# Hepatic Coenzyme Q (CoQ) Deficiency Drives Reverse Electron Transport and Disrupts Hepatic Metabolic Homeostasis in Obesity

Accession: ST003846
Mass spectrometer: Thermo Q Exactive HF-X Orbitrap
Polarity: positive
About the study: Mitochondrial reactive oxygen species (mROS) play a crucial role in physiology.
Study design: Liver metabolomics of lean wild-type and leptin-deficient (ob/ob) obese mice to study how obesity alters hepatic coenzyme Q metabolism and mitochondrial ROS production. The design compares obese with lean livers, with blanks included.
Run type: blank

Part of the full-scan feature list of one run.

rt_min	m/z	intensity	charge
13.06	182.165	1.0e4	-
13.06	209.115	1.0e4	-
13.08	277.072	2.3e4	-
13.08	352.909	1.1e4	-
13.08	102.056	9.5e3	-
13.08	332.953	8.8e3	-
13.10	226.108	1.6e4	-
13.10	109.102	1.3e4	-
13.10	72.045	1.1e4	-
13.10	351.099	1.0e4	-
13.13	242.973	1.9e4	-
13.13	382.301	1.3e4	-
13.13	403.151	1.1e4	-
13.13	75.056	1.0e4	-
13.13	272.186	9.2e3	-
13.15	114.114	1.3e4	-
13.15	336.153	1.2e4	-
13.20	264.955	1.3e4	-
13.20	349.075	1.2e4	-
13.20	167.107	1.0e4	-
13.20	264.038	1.0e4	-
13.20	230.054	9.6e3	-
13.22	211.094	1.3e4	-
13.22	316.083	1.2e4	-
13.22	129.957	1.1e4	-
13.22	316.921	1.1e4	-
13.25	250.178	1.0e4	-
13.25	124.059	9.0e3	-
13.27	114.070	1.3e4	-
13.30	183.063	1.2e4	-
13.32	300.885	1.2e4	-
13.32	218.937	1.1e4	-
13.32	291.087	7.7e3	-
13.35	145.015	1.8e4	-
13.35	196.181	1.0e4	-
13.35	101.060	1.0e4	-
13.35	183.149	1.0e4	-
13.35	121.085	9.4e3	-
13.38	130.098	1.0e4	-
13.38	96.045	7.9e3	-
13.40	206.067	1.3e4	-
13.40	278.938	1.1e4	-
13.40	209.102	1.1e4	-
13.40	242.175	9.3e3	-
13.42	172.133	1.0e4	-
13.42	345.002	9.5e3	-
13.42	139.988	8.7e3	-
13.45	214.895	2.0e4	-
13.45	187.004	1.9e4	-
13.45	170.097	1.6e4	-
13.45	185.081	1.2e4	-
13.45	245.079	1.1e4	-
13.45	98.061	1.1e4	-
13.45	189.998	1.1e4	-
13.45	341.015	1.0e4	-
13.45	85.052	9.5e3	-
13.45	241.006	9.0e3	-
13.45	257.073	8.8e3	-
13.45	298.111	7.3e3	-
13.47	125.071	1.4e4	-
13.47	233.201	1.0e4	-
13.47	158.081	1.0e4	-
13.47	206.165	8.5e3	-
13.52	302.103	1.6e4	-
13.52	132.102	1.4e4	-
13.52	227.035	1.4e4	-
13.52	141.066	1.1e4	-
13.54	240.918	1.5e4	-
13.54	151.087	1.1e4	-
13.54	317.115	1.1e4	-
13.54	450.844	8.9e3	-
13.57	102.034	1.2e4	-
13.64	127.076	1.6e4	-
13.64	310.132	9.8e3	-
13.67	202.108	8.5e3	-
13.69	257.073	1.0e4	-
13.69	431.165	9.7e3	-
13.69	142.086	9.4e3	-
13.69	108.081	8.9e3	-
13.69	135.102	7.6e3	-
13.71	122.970	1.6e4	-
13.71	388.342	1.1e4	-
13.71	298.930	1.0e4	-
13.74	416.868	1.5e4	-
13.74	325.143	1.1e4	-
13.76	186.186	1.1e4	-
13.79	150.113	9.6e3	-
13.83	72.045	1.3e4	-
13.83	317.978	1.0e4	-
13.83	146.081	9.8e3	-
13.83	262.192	8.1e3	-
13.85	302.145	2.8e4	-
13.85	111.056	1.5e4	-
13.85	121.029	1.3e4	-
13.85	219.186	1.3e4	-
13.85	324.147	1.1e4	-
13.85	244.191	1.1e4	-
13.85	141.066	1.0e4	-
13.85	318.975	9.8e3	-
13.88	187.999	2.4e4	-
13.88	444.932	9.8e3	-
13.88	264.038	9.8e3	-
13.90	227.176	1.7e4	-
13.90	414.270	1.5e4	-
13.90	145.015	1.4e4	-
13.90	143.082	1.2e4	-
13.90	190.108	1.2e4	-
13.90	196.181	1.1e4	-
13.90	250.178	1.0e4	-
13.90	212.165	9.2e3	-
13.92	95.086	1.5e4	-
13.92	153.074	1.2e4	-
13.92	363.164	1.1e4	-
13.92	252.144	1.1e4	-
13.94	410.851	1.9e4	-
13.94	131.118	1.3e4	-
13.94	394.301	1.3e4	-
13.94	113.071	1.0e4	-
13.97	233.175	1.2e4	-
13.97	126.022	1.2e4	-
13.97	310.132	1.1e4	-
13.97	145.097	1.0e4	-
13.97	147.992	9.4e3	-
13.99	242.106	1.6e4	-
13.99	188.958	1.3e4	-
13.99	200.201	1.1e4	-
13.99	154.086	9.9e3	-
13.99	183.063	9.8e3	-
14.01	266.173	1.8e4	-
14.01	239.082	1.2e4	-
14.01	146.948	1.0e4	-
14.01	241.105	1.0e4	-
14.04	431.165	1.2e4	-
14.04	170.926	1.2e4	-
14.06	106.958	1.6e4	-
14.06	112.087	1.2e4	-
14.06	520.333	1.1e4	-
14.06	230.054	9.5e3	-
14.08	141.066	1.1e4	-
14.08	199.144	1.1e4	-
14.08	98.995	9.8e3	-
14.11	401.174	1.2e4	-
14.11	120.982	9.7e3	-
14.13	316.905	1.7e4	-
14.13	245.045	1.3e4	-
14.13	222.079	1.1e4	-
14.16	114.114	1.4e4	-
14.16	229.236	1.4e4	-
14.16	190.958	1.0e4	-
14.18	136.950	2.1e4	-
14.18	236.128	1.4e4	-
14.18	193.131	1.4e4	-
14.18	147.013	1.2e4	-
14.18	190.108	1.0e4	-
14.18	242.175	9.6e3	-
14.18	156.102	9.3e3	-
14.21	227.035	1.5e4	-
14.21	341.015	1.2e4	-
14.21	245.079	1.1e4	-
14.21	151.087	1.1e4	-
14.21	90.056	1.1e4	-
14.21	116.098	7.9e3	-
14.23	274.894	1.9e4	-
14.23	277.201	1.2e4	-
14.25	144.951	1.8e4	-
14.25	450.844	1.4e4	-
14.25	75.056	1.1e4	-
14.25	70.066	9.9e3	-
14.25	388.342	8.0e3	-
14.28	196.145	1.3e4	-
14.28	114.069	1.3e4	-
14.28	183.150	1.2e4	-
14.28	145.097	1.0e4	-
14.30	316.082	1.4e4	-
14.30	275.258	1.1e4	-
14.30	280.887	9.9e3	-
14.30	212.165	8.9e3	-
14.32	241.105	1.5e4	-
14.32	95.086	1.1e4	-
14.32	444.932	1.1e4	-
14.32	302.196	8.1e3	-
14.34	222.055	1.2e4	-
14.37	237.010	1.2e4	-
14.37	225.196	1.2e4	-
14.40	166.054	1.1e4	-
14.40	244.191	8.2e3	-
14.42	144.950	2.2e4	-
14.42	394.301	1.7e4	-
14.42	336.153	1.3e4	-
14.42	282.052	1.2e4	-
14.42	106.958	1.2e4	-
14.42	146.948	1.1e4	-
14.42	131.118	1.1e4	-
14.42	207.149	1.0e4	-
14.42	242.175	9.6e3	-
14.45	206.067	1.5e4	-
14.45	143.082	1.3e4	-
14.45	146.081	9.8e3	-
14.45	98.061	9.4e3	-
14.47	152.127	1.3e4	-
14.47	139.988	1.3e4	-
14.47	241.006	1.1e4	-
14.49	72.045	1.1e4	-
14.49	111.040	1.0e4	-
14.51	80.050	1.4e4	-
14.54	250.941	1.7e4	-
14.54	240.181	1.3e4	-
14.54	141.066	1.1e4	-
14.56	221.090	1.8e4	-
14.56	123.041	1.6e4	-
14.56	182.118	1.6e4	-
14.56	326.844	1.5e4	-
14.56	115.123	1.1e4	-
14.58	324.148	1.4e4	-
14.58	201.019	1.3e4	-
14.58	278.938	1.2e4	-
14.61	149.931	2.9e4	-
14.61	232.170	1.5e4	-
14.61	218.896	1.5e4	-
14.61	399.347	1.5e4	-
14.61	188.958	1.5e4	-
14.61	180.063	1.3e4	-
14.61	222.074	1.2e4	-
14.61	219.186	1.2e4	-
14.61	345.002	1.1e4	-
14.61	135.102	1.1e4	-
14.61	222.055	1.0e4	-
14.61	520.333	1.0e4	-
14.61	307.028	9.6e3	-
14.63	228.196	1.6e4	-
14.63	344.114	1.5e4	-
14.63	468.893	1.2e4	-
14.63	154.086	1.0e4	-
14.65	193.144	1.5e4	-
14.65	401.174	1.4e4	-
14.65	72.082	1.3e4	-
14.65	219.037	1.3e4	-
14.65	193.131	1.1e4	-
14.65	299.971	9.5e3	-
14.65	317.978	8.5e3	-
14.67	195.100	1.5e4	-
14.67	152.127	1.3e4	-
14.67	244.191	1.2e4	-
14.67	130.098	1.2e4	-
14.67	121.085	1.1e4	-
14.67	150.113	1.0e4	-
14.67	190.958	9.2e3	-
14.67	120.982	9.1e3	-
14.70	112.087	1.4e4	-
14.70	189.998	1.3e4	-
14.70	101.060	1.2e4	-
14.70	353.266	1.1e4	-
14.70	148.096	1.0e4	-
14.70	234.197	9.3e3	-
14.70	84.045	8.3e3	-
14.72	170.118	1.5e4	-
14.74	145.014	2.2e4	-
14.74	410.851	1.6e4	-
14.74	245.079	1.2e4	-
14.74	144.033	1.0e4	-
14.77	72.045	1.3e4	-
14.79	126.022	1.7e4	-
14.79	154.134	1.3e4	-
14.79	264.038	1.1e4	-
14.79	434.813	1.1e4	-
14.79	236.128	1.1e4	-
14.82	183.102	1.4e4	-
14.82	94.066	1.2e4	-
14.82	317.115	1.2e4	-
14.82	233.202	1.0e4	-
14.82	393.210	9.5e3	-
14.84	193.131	1.3e4	-
14.84	97.065	1.3e4	-
14.84	240.181	1.2e4	-
14.84	154.086	1.2e4	-
14.84	200.201	1.2e4	-
14.84	403.151	1.1e4	-
14.84	95.086	1.1e4	-
14.84	233.175	1.0e4	-
14.86	222.893	2.0e4	-
14.86	293.209	1.4e4	-
14.86	520.333	1.3e4	-
14.86	223.116	1.3e4	-
14.86	182.081	1.3e4	-
14.86	121.085	9.9e3	-
14.88	255.157	2.1e4	-
14.88	382.301	1.4e4	-
14.88	106.958	1.3e4	-
14.88	160.009	1.1e4	-
14.88	257.073	9.7e3	-
14.90	200.005	1.4e4	-
14.90	178.142	1.4e4	-
14.90	222.074	1.2e4	-
14.93	196.181	1.5e4	-
14.93	118.123	1.3e4	-
14.93	302.103	1.2e4	-
14.95	345.002	1.4e4	-
14.95	153.074	1.4e4	-
14.95	180.063	1.2e4	-
14.95	207.149	1.2e4	-
14.95	431.165	1.1e4	-
14.95	492.855	1.1e4	-
14.95	209.102	1.0e4	-
14.95	222.149	1.0e4	-
14.95	143.036	9.4e3	-
14.98	182.118	1.4e4	-
14.98	394.301	1.3e4	-
14.98	325.144	1.3e4	-
15.00	426.883	2.2e4	-
15.00	368.841	1.8e4	-
15.00	241.156	1.3e4	-
15.00	125.071	1.2e4	-
15.00	245.045	1.1e4	-
15.00	143.082	1.0e4	-
15.00	144.033	1.0e4	-
15.02	156.139	1.9e4	-
15.02	252.940	1.6e4	-
15.02	351.100	1.3e4	-
15.04	114.070	1.4e4	-
15.04	242.175	1.3e4	-
15.04	336.153	1.2e4	-
15.04	232.170	1.2e4	-
15.04	189.998	1.1e4	-
15.04	185.081	1.1e4	-
15.04	131.118	1.0e4	-
15.04	148.096	1.0e4	-
15.04	145.097	9.1e3	-
15.07	190.108	1.1e4	-
15.09	343.004	1.4e4	-
15.09	450.844	1.2e4	-
15.09	211.192	9.4e3	-
15.11	170.097	1.6e4	-
15.11	121.029	1.1e4	-
15.11	98.995	1.0e4	-
15.16	244.191	8.9e3	-
15.18	193.144	1.3e4	-
15.20	102.034	2.0e4	-
15.20	167.107	1.2e4	-
15.20	143.118	9.0e3	-
15.22	111.040	1.3e4	-
15.22	150.113	1.0e4	-
15.24	179.126	2.5e4	-
15.24	352.909	1.7e4	-
15.24	188.958	1.1e4	-
15.24	153.101	1.1e4	-
15.27	144.951	1.5e4	-
15.27	154.134	1.5e4	-
15.27	303.903	1.4e4	-
15.27	282.052	1.2e4	-
15.27	193.131	1.2e4	-
15.27	317.115	1.1e4	-
15.27	186.113	1.1e4	-
15.29	139.973	2.1e4	-
15.29	180.150	1.9e4	-
15.31	281.921	2.6e4	-
15.31	304.937	2.1e4	-
15.31	209.102	1.4e4	-
15.33	321.952	3.1e4	-
15.33	256.926	2.4e4	-
15.33	256.976	1.6e4	-
15.33	75.101	1.5e4	-
15.33	399.347	1.5e4	-
15.33	444.827	1.5e4	-
15.33	210.111	1.1e4	-
15.33	141.066	9.9e3	-
15.35	212.936	3.1e4	-
15.35	240.181	1.4e4	-
15.35	520.333	1.3e4	-
15.35	95.061	1.3e4	-
15.35	155.982	1.2e4	-
15.35	229.236	1.1e4	-
15.38	156.077	2.0e4	-
15.38	181.974	2.0e4	-
15.40	246.912	2.4e4	-
15.40	420.866	2.2e4	-
15.40	395.196	2.0e4	-
15.40	300.966	1.9e4	-
15.40	142.998	1.9e4	-
15.40	338.863	1.7e4	-
15.40	393.210	1.5e4	-
15.40	202.056	1.4e4	-
15.40	211.192	1.2e4	-
15.40	140.063	1.2e4	-
15.43	301.950	3.0e4	-
15.43	157.029	2.8e4	-
15.43	302.869	2.4e4	-
15.43	274.975	2.2e4	-
15.43	182.026	2.0e4	-
15.43	297.953	1.9e4	-
15.43	80.989	1.8e4	-
15.43	166.055	1.7e4	-
15.43	254.947	1.6e4	-
15.43	196.918	1.6e4	-
15.43	486.838	1.5e4	-
15.43	275.971	1.4e4	-
15.43	288.922	1.4e4	-
15.43	98.995	1.1e4	-
15.45	298.936	3.1e4	-
15.45	147.992	2.5e4	-
15.45	438.915	2.5e4	-
